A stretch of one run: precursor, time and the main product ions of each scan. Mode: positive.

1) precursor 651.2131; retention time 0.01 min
106.0370, 7; 149.0577, 7; 163.0695, 6; 181.0873, 7; 193.0919, 7;
233.0803, 8; 277.9782, 5; 307.0801, 6; 315.1243, 6; 337.1045, 100;
338.1051, 31; 339.1004, 5; 339.1208, 10; 356.8189, 7; 365.1241, 10;
377.8775, 6; 439.0257, 7; 451.2401, 6; 509.0053, 5

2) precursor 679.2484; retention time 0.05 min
105.0345, 5; 149.0623, 7; 163.0744, 12; 278.0739, 6; 311.0186, 5;
337.1032, 79; 338.1049, 16; 339.1140, 4; 354.9955, 5; 365.1334, 100;
365.2461, 11; 366.1383, 36; 367.1420, 8; 368.0060, 6; 433.0469, 5;
498.7980, 6; 507.9555, 5; 567.3744, 7; 671.0732, 6

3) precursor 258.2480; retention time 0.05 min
105.0334, 67; 117.0939, 14; 121.1058, 17; 140.1082, 19; 143.1152, 16;
147.0761, 17; 149.1327, 15; 159.0676, 16; 163.0746, 100; 164.0789, 23;
167.1130, 19; 179.0515, 16; 198.9227, 17; 210.1501, 16; 217.9539, 15;
233.2196, 15; 236.0823, 18; 237.9923, 15; 239.1264, 61; 240.1349, 28;
243.1140, 16; 258.2475, 37

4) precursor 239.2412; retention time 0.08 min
89.9174, 11; 102.9679, 8; 105.0333, 40; 106.0352, 16; 109.0987, 8;
117.0972, 8; 137.1329, 10; 141.0863, 10; 159.0750, 9; 163.0739, 100;
164.0731, 16; 183.0963, 9; 193.0278, 8; 195.0440, 9; 205.1191, 9;
209.0647, 9; 220.0544, 9; 221.2416, 9; 223.0729, 9; 224.1015, 10;
236.9382, 8; 237.0514, 10

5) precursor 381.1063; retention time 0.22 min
105.0314, 5; 127.0424, 4; 131.0192, 3; 137.0261, 3; 143.0184, 4;
149.0599, 5; 158.9984, 4; 170.9941, 3; 180.9668, 3; 200.0435, 11;
201.0025, 4; 203.0513, 100; 204.0515, 6; 212.0480, 5; 221.0616, 3;
263.0620, 5; 281.0625, 3; 290.0748, 16; 291.0785, 5; 335.0298, 8;
357.0176, 3; 381.1061, 42

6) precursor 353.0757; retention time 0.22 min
155.0157, 32; 170.9970, 40; 173.0409, 61; 189.0052, 43; 203.0499, 100;
219.0264, 42; 234.0637, 27; 238.9719, 44; 240.0488, 27; 243.8059, 27;
264.0770, 81; 265.0200, 44; 267.0526, 29; 273.0777, 35; 281.0679, 40;
283.0312, 60; 293.0468, 28; 304.9871, 35; 309.0599, 31; 309.9958, 31;
332.9970, 32; 335.0248, 37

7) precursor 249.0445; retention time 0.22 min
129.0026, 28; 131.0185, 12; 143.0188, 12; 147.0136, 6; 149.0083, 6;
155.0158, 6; 159.0083, 5; 161.0273, 8; 173.0279, 9; 175.9868, 5;
177.0243, 5; 189.0230, 47; 190.0258, 12; 191.0196, 5; 200.0406, 12;
201.0483, 4; 203.0351, 6; 207.0311, 10; 213.0219, 5; 221.0231, 7;
231.0323, 6; 249.0447, 100

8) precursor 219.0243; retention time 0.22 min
96.9832, 2; 98.9739, 5; 99.9781, 2; 110.9748, 2; 116.9864, 2;
127.0088, 3; 144.0658, 2; 149.0260, 2; 158.9934, 3; 167.9984, 2;
170.0364, 4; 173.0258, 2; 176.0316, 2; 179.0436, 2; 186.0189, 3;
191.0370, 12; 192.0405, 2; 200.0433, 41; 201.0438, 7; 204.0591, 2;
209.0489, 11; 219.0253, 100

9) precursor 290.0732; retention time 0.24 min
98.9741, 4; 110.0123, 3; 110.9736, 4; 119.0163, 4; 129.0005, 3;
137.0166, 3; 140.0224, 4; 155.0271, 4; 158.9938, 3; 182.0339, 3;
191.0364, 9; 200.0427, 100; 201.0038, 4; 201.0494, 10; 202.0408, 5;
209.0480, 9; 210.0519, 3; 219.0154, 4; 249.0468, 7; 261.0241, 2;
272.0651, 5; 290.0761, 28

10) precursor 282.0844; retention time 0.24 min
143.0180, 6; 144.0203, 6; 155.0179, 6; 156.0211, 5; 157.0122, 5;
161.0281, 7; 173.0285, 10; 175.0244, 4; 183.0483, 23; 184.0482, 10;
185.0273, 6; 192.0545, 100; 193.0551, 22; 194.0208, 5; 200.0420, 7;
201.0607, 8; 203.0390, 5; 264.0826, 12; 265.0230, 8; 273.0809, 7;
274.0787, 6; 282.0861, 16

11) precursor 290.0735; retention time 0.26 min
97.0262, 3; 98.9731, 3; 110.9756, 3; 125.0157, 3; 127.0396, 5;
128.0227, 3; 158.9941, 4; 170.0401, 3; 170.9962, 3; 189.0022, 4;
191.0386, 9; 192.0376, 4; 200.0431, 100; 201.0080, 4; 201.0494, 14;
202.0386, 3; 209.0485, 18; 237.0276, 3; 243.0054, 3; 272.0660, 3;
281.0671, 6; 290.0749, 19

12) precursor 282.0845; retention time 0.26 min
127.0388, 11; 143.0171, 6; 145.0513, 5; 153.0414, 5; 155.0193, 5;
163.0552, 4; 167.0137, 9; 169.0357, 4; 173.0299, 5; 183.0486, 22;
184.0517, 8; 192.0538, 100; 193.0562, 22; 201.0608, 8; 203.0419, 5;
245.0471, 5; 263.0629, 6; 264.0744, 5; 264.1080, 4; 273.0797, 9;
280.0923, 7; 282.0849, 26

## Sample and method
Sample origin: Homo sapiens
Instrument: maXis
Preparation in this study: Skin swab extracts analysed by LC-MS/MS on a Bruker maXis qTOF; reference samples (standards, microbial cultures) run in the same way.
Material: skin swab
Title: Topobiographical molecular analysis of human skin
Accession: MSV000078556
